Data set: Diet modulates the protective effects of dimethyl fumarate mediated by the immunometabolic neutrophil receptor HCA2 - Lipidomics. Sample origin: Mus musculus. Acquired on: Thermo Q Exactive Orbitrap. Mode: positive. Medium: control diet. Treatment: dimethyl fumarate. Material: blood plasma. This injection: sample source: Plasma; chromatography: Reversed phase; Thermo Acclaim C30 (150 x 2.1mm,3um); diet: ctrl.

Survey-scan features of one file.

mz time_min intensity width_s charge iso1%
715.5742 7.91 1.6e6 14 1 48
936.6507 7.91 1.3e6 17 2 119
738.5402 7.91 1.3e6 14 1 41
959.6713 7.91 1.1e6 21 - -
718.5371 7.91 1.0e6 20 1 49
1585.6007 7.91 1.0e6 18 - -
1635.5806 7.91 8.8e5 11 - -
753.5901 7.91 7.8e5 8 - -
817.0488 7.91 7.0e5 14 - -
1788.0302 7.91 6.6e5 17 1 53
724.6298 7.91 6.1e5 11 - -
842.6182 7.91 5.3e5 17 - -
1673.0587 7.91 4.4e5 39 - -
1195.3282 7.96 5.0e6 11 2 98
586.4362 7.96 4.2e6 14 1 38
1610.1053 7.96 3.9e6 24 1 107
1654.0932 7.96 1.7e6 27 1 65
790.5714 7.96 1.5e6 18 1 70
825.5871 7.96 1.5e6 18 - -
1182.3205 7.96 1.4e6 33 2 111
1087.6833 7.96 1.3e6 11 1 62
1744.0606 7.96 8.8e5 14 - -
1229.8272 7.96 8.4e5 12 - -
1648.0808 7.96 8.2e5 17 1 118
1637.5904 7.96 7.9e5 11 - -
1598.1065 7.96 7.9e5 11 - -
1674.0643 7.96 7.6e5 36 1 84
1600.1143 7.96 6.0e5 21 - -
1245.3037 7.96 5.6e5 14 - -
1257.8058 7.96 5.4e5 25 - -
1623.5837 7.96 5.3e5 14 2 130
1259.3159 7.96 5.1e5 12 - -
1698.0622 7.96 5.1e5 20 1 146
779.6067 7.96 4.6e5 20 - -
1698.5644 7.96 4.6e5 12 2 161
840.6211 7.96 3.2e5 15 - -
1538.1114 8.00 5.7e6 14 1 90
907.5290 8.00 5.1e6 12 1 40
885.5457 8.00 4.4e6 12 1 76
1560.0925 8.00 4.1e6 21 1 85
820.5232 8.00 3.9e6 17 1 44
1689.0846 8.00 2.9e6 14 1 91
1711.0690 8.00 2.3e6 18 1 104
1550.1116 8.00 1.9e6 12 1 85
929.5087 8.00 1.8e6 15 1 41
1572.0926 8.00 1.4e6 15 1 117
805.0517 8.00 1.4e6 17 1 56
1208.3329 8.00 1.0e6 27 - -
889.5248 8.00 1.0e6 20 1 56
745.4790 8.00 8.4e5 14 - -
811.5980 8.00 7.6e5 12 - -
911.6149 8.00 7.0e5 12 - -
1721.0659 8.00 5.8e5 31 1 92
792.0418 8.00 4.5e5 26 - -
828.6074 8.00 4.0e5 15 - -
1729.0472 8.00 3.2e5 15 - -
852.5577 8.05 8.8e6 15 1 54
872.5362 8.05 8.6e6 20 1 53
790.5338 8.05 3.8e6 18 1 60
835.5313 8.05 3.5e6 12 1 44
764.5218 8.05 2.2e6 15 - -
1617.0904 8.05 2.1e6 15 1 98
814.5701 8.05 1.5e6 15 - -
815.5753 8.05 1.3e6 12 - -
841.6164 8.05 1.2e6 17 - -
940.5227 8.05 1.0e6 22 1 60
844.5846 8.05 8.7e5 12 1 53
997.4993 8.05 6.7e5 12 - -
862.5074 8.05 6.6e5 18 - -
1008.5109 8.05 6.3e5 22 - -
1730.0423 8.05 6.1e5 12 - -
1765.0334 8.05 5.5e5 18 1 135
1524.1170 8.05 5.0e5 17 - -
857.5143 8.11 3.8e6 12 1 73
879.4946 8.11 2.5e6 12 1 39
914.6373 8.11 8.7e5 20 2 113
947.4816 8.11 7.9e5 12 - -
922.5533 8.11 5.6e5 15 - -
1015.4714 8.11 3.0e5 12 - -
882.5978 8.16 3.4e6 23 1 50
816.5497 8.16 3.4e6 15 1 54
1476.8558 8.16 2.5e6 11 1 79
1498.8375 8.16 1.3e6 15 1 103
1649.0523 8.16 1.0e6 11 1 74
892.6265 8.16 7.5e5 21 2 103
1604.0859 8.16 7.4e5 15 1 101
1626.0644 8.16 6.7e5 12 1 111
829.6776 8.16 5.8e5 18 - -
866.6227 8.16 5.6e5 15 - -
878.5736 8.21 5.3e6 15 1 47
839.5514 8.21 5.2e6 11 1 59
883.5300 8.21 2.9e6 11 1 69
822.5256 8.21 1.8e6 15 1 50
861.5469 8.21 1.5e6 11 1 59
905.5123 8.21 1.5e6 11 1 61
866.4905 8.21 1.4e6 11 1 49
1493.8817 8.21 1.3e6 11 1 93
845.5145 8.21 1.2e6 11 - -
607.3898 8.21 9.0e5 11 - -
846.5211 8.24 4.5e6 11 - -
858.5971 8.24 4.1e6 17 1 59
740.5586 8.24 3.2e6 15 1 48
826.5915 8.24 1.8e6 26 - -
794.5081 8.24 1.3e6 11 - -
863.5097 8.24 8.2e5 26 - -
914.5102 8.24 7.1e5 9 - -
651.5318 8.24 4.8e5 11 - -
1124.7198 8.24 4.3e5 11 - -
982.4981 8.24 3.5e5 11 - -
896.5358 8.30 7.8e6 9 - -
805.6165 8.30 6.5e6 14 - -
649.5165 8.30 2.9e6 11 - -
740.5215 8.30 2.7e6 12 - -
1231.8300 8.36 9.2e6 18 1 39
1550.1093 8.36 5.8e6 13 1 94
766.5726 8.36 4.7e6 17 1 44
1983.3493 8.36 2.6e6 9 1 85
2015.4077 8.39 9.6e6 10 2 124
2390.1800 8.39 8.6e6 10 1 39
2429.6829 8.39 8.0e6 10 1 87
2419.1875 8.39 7.9e6 10 1 52
2430.1765 8.39 7.1e6 10 - -
2028.4097 8.39 7.0e6 11 1 44
2388.6714 8.39 6.8e6 10 1 138
1573.1257 8.39 6.8e6 10 1 31
806.4443 8.39 5.3e6 18 - -
2378.1756 8.39 5.2e6 10 - -
1576.1264 8.39 5.0e6 15 1 101
2025.9002 8.39 4.2e6 10 - -
2443.6830 8.39 4.1e6 15 - -
1571.6216 8.39 3.9e6 11 - -
2314.6890 8.39 3.5e6 10 1 146
2336.6791 8.39 2.8e6 10 1 210
2316.1878 8.39 2.3e6 6 2 152
2422.6788 8.39 2.2e6 11 - -
2337.1706 8.39 2.0e6 10 2 292
1933.8941 8.39 1.8e6 10 2 146
2377.1794 8.39 1.4e6 11 - -
1964.4080 8.44 8.8e6 10 1 69
1963.9066 8.44 8.4e6 10 1 86
1406.1374 8.44 8.4e6 11 1 84
2417.6913 8.44 5.9e6 10 - -
1987.3925 8.44 5.7e6 11 1 58
2378.6893 8.44 5.2e6 10 1 73
1985.3858 8.44 4.4e6 8 2 183
2338.6781 8.44 4.3e6 11 - -
2368.1914 8.44 3.9e6 10 - -
2366.6838 8.44 3.9e6 11 1 121
685.5588 8.44 3.9e6 11 - -
1220.3414 8.44 3.6e6 18 2 136
1612.3484 8.44 3.6e6 10 - -
1987.8936 8.44 3.2e6 15 - -
1573.6274 8.44 2.9e6 11 - -
790.5764 8.44 2.8e6 21 - -
1521.1290 8.44 2.4e6 11 - -
818.0556 8.44 2.2e6 15 - -
1924.4074 8.44 2.1e6 11 - -
1913.9204 8.44 2.1e6 10 - -
1974.4018 8.44 1.9e6 10 2 368
2020.8955 8.44 1.9e6 15 - -
403.0258 8.44 1.8e6 11 2 48
2035.3837 8.44 1.8e6 21 - -
403.2767 8.44 1.7e6 10 - -
1531.1131 8.47 9.1e6 21 1 97
1583.1115 8.47 6.3e6 15 2 120
2028.9053 8.47 4.0e6 9 1 58
1584.6203 8.47 3.2e6 15 2 125
2327.1865 8.47 3.0e6 10 - -
2034.8824 8.47 1.7e6 11 - -
2050.8972 8.52 6.5e6 10 1 75
2466.6916 8.52 6.4e6 8 1 73
1636.6255 8.52 6.3e6 15 2 176
2453.1767 8.52 6.1e6 9 1 105
2050.3945 8.52 5.8e6 10 1 114
2453.6773 8.52 5.1e6 13 1 106
2040.4088 8.52 4.5e6 13 - -
1999.4008 8.52 4.0e6 10 2 122
776.5759 8.52 3.8e6 13 - -
2402.6809 8.52 3.8e6 13 1 103
2040.9003 8.52 3.6e6 9 - -
1647.1167 8.52 2.7e6 11 2 235
1180.8395 8.52 2.2e6 17 - -
2465.6792 8.52 2.1e6 11 - -
2445.7006 8.52 2.0e6 8 - -
1654.1014 8.52 1.9e6 24 - -
1935.9018 8.52 1.6e6 11 - -
1231.3323 8.55 4.9e6 13 1 95
1596.1241 8.55 3.4e6 13 - -
1244.3395 8.55 3.3e6 11 2 126
845.5192 8.55 1.9e6 14 - -
764.5592 8.55 1.6e6 11 - -
1571.2237 8.60 8.4e6 11 - -
1686.1428 8.60 6.0e6 11 1 107
599.5016 8.60 5.6e6 11 1 39
1557.1275 8.60 3.1e6 14 1 103
1257.8455 8.60 2.4e6 11 - -
815.5498 8.60 1.9e6 11 - -
1703.0981 8.60 1.4e6 11 - -
896.5326 8.65 4.8e6 11 - -
755.5582 8.65 4.1e6 13 - -
